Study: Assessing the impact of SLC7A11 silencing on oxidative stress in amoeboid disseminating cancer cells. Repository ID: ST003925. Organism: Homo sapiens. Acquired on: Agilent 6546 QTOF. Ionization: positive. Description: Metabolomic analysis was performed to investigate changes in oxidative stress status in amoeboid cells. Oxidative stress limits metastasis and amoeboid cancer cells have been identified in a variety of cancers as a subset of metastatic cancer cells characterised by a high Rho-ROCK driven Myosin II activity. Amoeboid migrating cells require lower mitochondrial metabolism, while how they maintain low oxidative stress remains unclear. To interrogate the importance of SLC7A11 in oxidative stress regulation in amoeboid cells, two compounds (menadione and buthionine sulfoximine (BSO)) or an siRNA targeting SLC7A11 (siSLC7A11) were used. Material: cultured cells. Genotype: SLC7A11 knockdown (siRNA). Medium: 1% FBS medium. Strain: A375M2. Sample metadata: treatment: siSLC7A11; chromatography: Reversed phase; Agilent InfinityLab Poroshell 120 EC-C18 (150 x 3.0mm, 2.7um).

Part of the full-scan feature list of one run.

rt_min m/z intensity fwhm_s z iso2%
8.61 406.851 4.2e3 19 - -
8.63 988.512 1.0e4 7 - -
8.63 987.906 1.0e4 7 1 -
8.63 852.748 5.4e3 7 3 -
8.63 295.127 5.1e3 6 - -
8.63 648.753 4.9e3 10 - -
8.63 225.902 4.7e3 5 - -
8.63 1023.095 4.0e3 5 - -
8.63 987.701 4.0e3 5 - -
8.63 859.075 3.9e3 5 3 -
8.63 848.916 3.9e3 10 - -
8.63 736.927 3.8e3 4 - -
8.64 988.307 1.7e4 5 - -
8.64 988.108 1.7e4 5 - -
8.64 117.930 1.5e4 23 - -
8.64 706.510 1.4e4 6 - -
8.64 823.256 1.1e4 5 3 -
8.64 706.652 1.1e4 4 - -
8.64 824.257 9.8e3 6 - -
8.64 705.795 9.8e3 5 1 -
8.64 618.197 9.6e3 5 - -
8.64 618.072 8.5e3 6 - -
8.64 988.707 8.4e3 5 - -
8.64 617.946 7.9e3 5 - -
8.64 227.174 6.3e3 7 - -
8.64 1023.300 5.9e3 7 - -
8.64 987.712 5.4e3 6 - -
8.64 711.644 4.5e3 4 - -
8.64 1023.705 4.5e3 4 - -
8.64 231.119 4.4e3 7 - -
8.64 1023.501 4.2e3 5 - -
8.64 856.749 4.0e3 4 - -
8.64 711.499 3.8e3 6 - -
8.66 988.501 7.9e3 6 - -
8.66 302.891 7.3e3 23 - -
8.66 852.919 7.1e3 5 3 -
8.66 617.818 6.5e3 6 2 -
8.66 992.503 6.0e3 4 - -
8.66 830.080 5.7e3 6 - -
8.66 859.240 4.8e3 5 - -
8.66 216.896 3.9e3 20 - -
8.68 376.902 5.0e3 21 - -
8.68 617.825 4.1e3 5 2 -
8.69 988.319 4.5e3 11 - -
8.69 255.943 4.1e3 12 - -
8.74 264.898 8.8e3 9 - -
8.74 205.472 5.3e3 8 - -
8.74 111.010 4.4e3 8 - -
8.74 827.804 4.4e3 8 - -
8.74 811.840 3.9e3 5 - -
8.74 325.983 3.9e3 6 - -
8.74 507.951 3.9e3 6 - -
8.76 613.014 1.7e4 7 - -
8.76 461.958 1.5e4 7 1 -
8.76 358.004 1.4e4 8 - -
8.76 585.900 1.3e4 8 - -
8.76 166.016 1.2e4 8 - -
8.76 122.044 1.2e4 8 - -
8.76 258.004 1.1e4 6 - -
8.76 120.011 1.0e4 8 - -
8.76 246.025 1.0e4 7 - -
8.76 399.989 9.9e3 7 - -
8.76 284.511 8.8e3 7 - -
8.76 607.881 8.8e3 9 - -
8.76 378.007 8.2e3 6 - -
8.76 632.786 8.0e3 54 - -
8.76 122.027 7.9e3 6 - -
8.76 654.768 7.6e3 15 - -
8.76 375.982 7.5e3 7 - -
8.76 455.942 7.4e3 10 - -
8.76 353.100 7.0e3 6 - -
8.76 571.912 6.7e3 8 - -
8.76 321.129 6.4e3 4 - -
8.76 783.840 6.0e3 9 - -
8.76 110.975 5.7e3 6 - -
8.76 200.020 5.5e3 5 - -
8.76 439.965 5.3e3 8 - -
8.76 326.867 5.2e3 54 - -
8.76 513.085 5.2e3 4 - -
8.76 523.929 5.0e3 8 - -
8.76 805.820 4.7e3 9 - -
8.76 478.807 4.3e3 53 - -
8.76 268.913 4.3e3 12 - -
8.76 453.989 4.3e3 8 - -
8.76 141.039 4.2e3 6 - -
8.76 459.963 4.1e3 7 - -
8.76 397.964 3.9e3 7 - -
8.76 111.028 3.9e3 6 - -
8.78 164.001 1.9e4 8 - -
8.78 742.973 1.9e4 7 1 -
8.78 551.044 1.9e4 6 1 -
8.78 591.915 1.8e4 8 1 -
8.78 212.076 1.5e4 5 1 20
8.78 150.039 1.5e4 7 1 66
8.78 169.065 1.4e4 6 2 -
8.78 198.060 1.4e4 6 - -
8.78 597.037 1.1e4 7 1 -
8.78 310.019 1.1e4 7 - -
8.78 338.002 1.0e4 7 1 -
8.78 613.898 1.0e4 8 - -
8.78 515.075 9.6e3 6 1 -
8.78 764.952 8.1e3 6 - -
8.78 394.850 7.4e3 69 - -
8.78 387.961 7.3e3 6 - -
8.78 409.940 6.6e3 8 - -
8.78 114.033 6.3e3 9 - -
8.78 761.862 5.5e3 9 - -
8.78 462.842 5.2e3 8 - -
8.78 110.014 4.9e3 6 - -
8.78 179.050 4.7e3 4 - -
8.78 214.015 4.7e3 6 - -
8.78 475.969 4.6e3 7 - -
8.78 284.890 4.4e3 12 - -
8.78 127.023 4.3e3 6 - -
8.78 445.981 4.0e3 6 - -
8.78 154.052 3.8e3 6 - -
8.79 396.896 1.8e4 10 - -
8.79 726.994 9.3e3 6 1 39
8.79 124.060 9.2e3 8 - -
8.79 400.120 9.0e3 8 - -
8.79 100.027 8.7e3 8 - -
8.79 138.022 6.8e3 9 - -
8.79 398.873 6.8e3 144 - -
8.79 136.006 6.8e3 6 - -
8.79 390.964 5.6e3 7 - -
8.79 767.874 5.4e3 8 - -
8.79 382.974 4.6e3 6 - -
8.79 805.831 4.2e3 8 - -
8.79 531.975 4.1e3 7 - -
8.79 1013.318 3.9e3 9 - -
8.79 154.070 3.9e3 7 - -
8.81 164.088 1.3e4 10 1 -
8.81 249.059 1.2e4 5 - -
8.81 598.057 4.4e3 4 - -
8.81 1013.510 4.4e3 8 - -
8.81 614.022 4.2e3 7 - -
8.81 236.887 4.2e3 14 - -
8.83 252.864 1.1e4 21 - -
8.83 117.069 6.9e3 4 - -
8.83 160.075 4.7e3 6 - -
8.83 141.056 4.2e3 4 - -
8.84 844.434 4.9e3 13 3 -
8.84 844.261 4.1e3 11 3 -
8.84 419.005 3.8e3 4 - -
8.86 723.942 5.2e3 12 - -
8.86 724.233 3.9e3 11 - -
8.88 406.170 1.6e4 6 1 -
8.88 724.087 5.4e3 10 - -
8.88 654.774 4.3e3 8 - -
8.88 443.320 3.8e3 4 - -
8.89 319.134 1.3e4 6 - -
8.89 261.143 5.6e3 6 - -
8.89 255.943 5.4e3 25 - -
8.89 844.603 4.3e3 8 - -
8.91 239.966 1.0e4 28 - -
8.91 357.071 4.7e3 9 - -
8.91 213.123 4.7e3 5 - -
8.91 352.933 4.1e3 25 - -
8.91 802.732 4.0e3 32 - -
8.93 117.930 1.4e4 27 - -
8.93 246.933 1.2e4 27 - -
8.93 410.816 6.4e3 30 - -
8.95 126.936 1.1e4 27 - -
8.95 642.737 5.0e3 31 - -
8.95 215.920 4.6e3 26 - -
8.95 212.879 4.0e3 27 - -
8.95 416.833 3.9e3 50 - -
8.95 786.759 3.9e3 20 - -
8.96 198.140 9.3e3 5 - -
8.96 265.114 8.5e3 4 - -
8.96 215.138 6.7e3 5 - -
8.96 176.979 6.4e3 27 - -
8.96 287.096 6.3e3 5 - -
8.96 396.890 6.1e3 14 - -
8.96 143.080 5.5e3 5 - -
8.96 169.132 5.3e3 5 - -
8.96 282.903 4.3e3 25 - -
8.96 207.923 4.3e3 21 - -
8.96 281.079 3.9e3 5 - -
8.98 128.070 8.1e3 5 - -
8.98 473.166 6.1e3 14 1 -
8.98 457.043 5.6e3 5 - -
8.98 100.039 5.0e3 7 - -
8.98 197.922 4.5e3 16 - -
8.98 100.075 4.4e3 6 - -
9.00 231.119 8.8e3 5 - -
9.00 158.968 7.4e3 29 - -
9.00 266.927 4.9e3 17 - -
9.00 216.921 4.3e3 29 - -
9.01 171.112 1.3e4 5 - -
9.01 158.095 7.0e3 7 - -
9.01 308.193 5.8e3 5 - -
9.01 110.008 5.4e3 27 - -
9.01 572.858 4.5e3 48 - -
9.01 182.926 4.3e3 27 - -
9.01 199.940 4.3e3 26 - -
9.03 566.842 1.1e4 27 - -
9.03 372.869 8.9e3 56 - -
9.03 118.927 8.4e3 26 - -
9.03 604.790 8.1e3 28 - -
